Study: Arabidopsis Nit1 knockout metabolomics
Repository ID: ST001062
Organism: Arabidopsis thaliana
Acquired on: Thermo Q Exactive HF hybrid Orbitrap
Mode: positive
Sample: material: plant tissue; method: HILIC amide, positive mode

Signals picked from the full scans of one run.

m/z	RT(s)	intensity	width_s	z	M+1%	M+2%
277.9479	609	2.2e6	7	-	-	-
127.9824	609	2.0e6	8	-	-	-
236.9213	609	1.9e6	7	-	-	-
125.9808	609	1.9e6	4	-	-	-
264.9496	609	1.8e6	4	-	-	-
366.8792	609	1.3e6	6	-	-	-
327.4260	609	1.3e6	4	-	-	-
734.7495	609	1.3e6	3	-	-	-
257.9404	609	1.3e6	7	-	-	-
140.9179	609	1.0e6	6	-	-	-
395.4095	609	8.8e5	5	2	42	-
385.3962	609	7.5e5	2	-	-	-
255.9286	609	7.3e5	7	-	-	-
392.4051	609	7.0e5	3	-	-	-
386.4041	609	6.7e5	5	-	-	-
63.9857	609	6.7e5	7	-	-	-
864.7068	609	6.7e5	2	-	-	-
460.3884	609	6.2e5	5	-	-	-
80.9888	609	5.8e5	3	-	-	-
318.4206	609	5.3e6	4	1	5	12
448.3787	609	2.5e6	5	1	9	-
338.9340	609	1.7e6	6	-	-	-
145.0004	609	1.5e6	11	-	-	-
365.3886	609	1.5e6	5	-	-	-
129.9813	609	1.2e6	9	-	-	-
331.9250	609	1.1e6	4	-	-	-
125.9788	609	8.3e5	3	-	-	-
300.4103	609	7.9e5	6	-	-	-
513.3579	609	7.9e5	5	-	-	-
298.0424	609	7.7e5	9	-	-	-
208.9760	609	6.5e5	2	-	-	-
409.8548	609	5.8e5	4	-	-	-
320.9232	610	2.4e6	6	-	-	-
169.0089	610	1.4e6	8	-	-	-
100.0329	610	1.4e6	6	-	-	-
102.5356	610	1.2e6	4	-	-	-
122.5472	610	1.1e6	5	-	-	-
569.3311	610	8.0e5	5	-	-	-
186.0269	610	7.2e5	10	-	-	-
318.9225	610	6.3e5	3	2	41	-
77.0389	610	5.6e5	4	-	-	-
91.0276	610	1.7e6	6	-	-	-
430.3679	610	1.1e6	5	-	-	-
158.9279	610	9.3e5	7	-	-	-
93.6020	610	6.3e5	4	-	-	-
81.5206	611	3.4e6	5	-	-	-
459.8865	611	2.1e6	5	-	-	-
162.0075	611	1.6e6	10	-	-	-
348.8687	611	1.5e6	7	-	-	-
475.8371	611	1.4e6	5	-	-	-
111.5409	611	1.3e6	2	-	-	-
168.0102	611	1.1e6	8	-	-	-
126.9836	611	1.0e6	9	-	-	-
276.4575	611	8.2e5	4	-	-	-
79.5196	611	8.1e5	4	-	-	-
155.5049	611	7.5e5	3	-	-	-
407.9060	611	6.6e5	3	-	-	-
101.5277	611	6.1e5	2	-	-	-
133.9763	611	5.7e5	7	-	-	-
394.9077	611	4.9e6	5	-	-	-
208.0396	611	4.9e6	8	-	-	-
102.9704	611	4.6e6	5	-	-	-
97.9915	611	4.5e6	3	-	-	-
341.4367	611	4.4e6	3	-	-	-
426.9290	611	4.3e6	6	-	-	-
171.0056	611	3.3e6	11	-	-	-
450.8812	611	2.3e6	4	-	-	-
406.4156	611	2.3e6	5	-	-	-
389.8954	611	1.9e6	7	-	-	-
605.0093	611	1.6e6	1	-	-	-
391.8587	611	1.5e6	3	-	-	-
309.4152	611	1.4e6	7	-	-	-
260.0015	611	1.4e6	4	-	-	-
300.9639	611	1.4e6	7	-	-	-
257.9487	611	1.3e6	7	-	-	-
478.8268	611	1.2e6	7	-	-	-
330.4303	611	1.2e6	6	-	-	-
471.3949	611	1.1e6	5	-	-	-
409.8694	611	1.1e6	3	-	-	-
405.0097	611	1.1e6	2	-	-	-
63.9847	611	1.0e6	7	-	-	-
580.8391	611	1.0e6	4	-	-	-
560.3253	611	9.7e5	5	-	-	-
645.8184	611	9.2e5	5	-	-	-
176.5539	611	9.0e5	6	-	-	-
397.8861	611	8.9e5	3	-	-	-
432.8852	611	8.7e5	2	-	-	-
458.4554	611	8.6e5	2	-	-	-
267.9278	611	8.6e5	3	-	-	-
302.9276	611	8.4e5	2	-	-	-
495.3474	611	8.2e5	5	-	-	-
404.9165	611	8.1e5	7	-	-	-
396.9044	611	7.8e5	4	-	-	-
353.4202	611	6.9e5	3	-	-	-
79.0213	611	5.9e5	9	-	-	-
521.8166	611	5.7e5	3	-	-	-
584.0894	611	5.6e5	1	-	-	-
175.0029	611	5.5e5	4	-	-	-
177.9483	611	3.2e6	3	-	-	-
325.9169	611	2.5e6	3	-	-	-
236.9854	611	2.2e6	3	-	-	-
195.9589	611	2.1e6	3	-	-	-
348.9329	611	2.0e6	3	-	-	-
307.9063	611	1.9e6	3	-	-	-
339.0690	611	1.8e6	9	-	-	-
341.9123	611	1.5e6	2	-	-	-
276.9333	611	1.3e6	2	-	-	-
84.9566	611	1.0e6	3	-	-	-
350.8323	611	8.3e5	3	-	-	-
86.9641	611	8.0e5	5	-	-	-
427.8650	611	7.9e5	5	-	-	-
108.5365	611	7.8e5	5	-	-	-
383.9014	611	7.0e5	5	2	58	-
332.9069	611	6.3e5	2	-	-	-
330.4043	611	6.2e5	1	-	-	-
386.3780	611	6.0e5	3	-	-	-
188.0620	611	5.6e5	3	-	-	-
88.9527	612	4.5e6	7	-	-	-
368.8427	612	6.6e5	3	-	-	-
284.8904	612	6.3e5	2	-	-	-
350.4420	612	6.4e5	5	-	-	-
139.0181	612	1.2e6	5	-	-	-
147.9896	612	1.2e6	7	-	-	-
184.0032	613	1.1e6	12	-	-	-
77.0388	614	6.5e5	4	-	-	-
88.0758	615	5.0e6	4	-	-	-
125.9890	615	3.9e6	3	-	-	-
125.9918	615	1.5e6	6	-	-	-
167.0215	615	1.0e6	7	-	-	-
146.1599	617	1.2e6	6	-	-	-
118.0864	618	2.1e6	14	-	-	-
139.0181	618	5.7e5	2	-	-	-
146.1722	618	1.3e6	19	-	-	-
125.9918	619	7.7e5	4	-	-	-
84.0445	620	1.8e6	18	-	-	-
102.0340	621	1.8e6	3	-	-	-
98.0602	621	5.9e5	52	-	-	-
125.9820	621	5.5e5	5	-	-	-
118.0864	621	2.5e6	4	-	-	-
90.5260	622	2.8e6	4	-	-	-
146.1586	622	1.1e6	9	-	-	-
214.0993	622	9.3e5	8	-	-	-
146.1738	622	7.6e5	5	-	-	-
214.1017	624	8.6e5	16	-	-	-
214.0803	624	1.1e6	6	-	-	-
74.0965	625	3.0e6	5	-	-	-
146.1595	625	1.1e6	10	-	-	-
184.0736	625	1.0e6	56	-	-	-
112.1122	626	3.4e6	2	-	-	-
118.0864	626	3.0e6	9	-	-	-
84.0445	626	1.6e6	10	-	-	-
102.0551	627	1.1e6	12	-	-	-
112.1124	632	1.6e6	3	-	-	-
88.0758	632	5.4e6	5	-	-	-
130.0500	632	3.3e6	10	-	-	-
112.1123	634	2.2e6	2	-	-	-
74.0965	635	2.4e6	4	-	-	-
72.0809	635	1.3e6	4	-	-	-
102.0551	635	1.2e6	6	-	-	-
84.0445	635	1.6e6	6	-	-	-
146.1599	637	5.9e5	11	-	-	-
130.0500	638	3.3e6	3	-	-	-
118.0653	638	1.8e6	8	-	-	-
84.0445	638	1.6e6	5	-	-	-
72.0809	638	1.4e6	5	-	-	-
116.0708	638	6.8e5	44	-	-	-
84.0446	642	1.5e6	3	-	-	-
84.0445	644	1.6e6	2	-	-	-
129.1387	645	4.0e6	4	-	-	-
72.0809	645	1.2e6	8	-	-	-
79.0213	645	8.0e5	32	-	-	-
61.0399	645	1.2e6	22	-	-	-
84.0445	646	1.5e6	3	-	-	-
84.9598	647	4.5e6	5	-	-	-
129.1387	648	3.2e6	5	-	-	-
217.0888	649	7.6e5	36	-	-	-
216.0947	649	7.5e5	147	1	5	-
74.0965	650	2.4e6	3	-	-	-
84.0445	651	1.7e6	4	-	-	-
61.0399	654	1.3e6	10	-	-	-
72.0809	654	1.0e6	5	-	-	-
74.0965	654	2.9e6	6	-	-	-
84.9598	656	2.8e6	5	-	-	-
118.0864	657	3.2e6	26	-	-	-
129.1387	657	2.9e6	7	-	-	-
102.0551	657	1.2e6	11	-	-	-
112.1122	657	9.4e5	11	-	-	-
128.0707	657	6.8e5	49	-	-	-
72.0809	658	9.6e5	2	-	-	-
214.0993	659	8.0e5	3	-	-	-
84.9598	660	2.3e6	6	-	-	-
129.1387	660	2.1e6	8	-	-	-
118.0652	660	1.7e6	7	-	-	-
118.0864	664	3.2e6	3	-	-	-
118.0653	664	1.6e6	3	-	-	-
102.0551	664	1.3e6	14	-	-	-
84.0445	664	2.0e6	2	-	-	-
123.0554	664	7.2e5	27	1	10	-
79.0213	664	7.0e5	15	-	-	-
61.0399	666	1.4e6	4	-	-	-
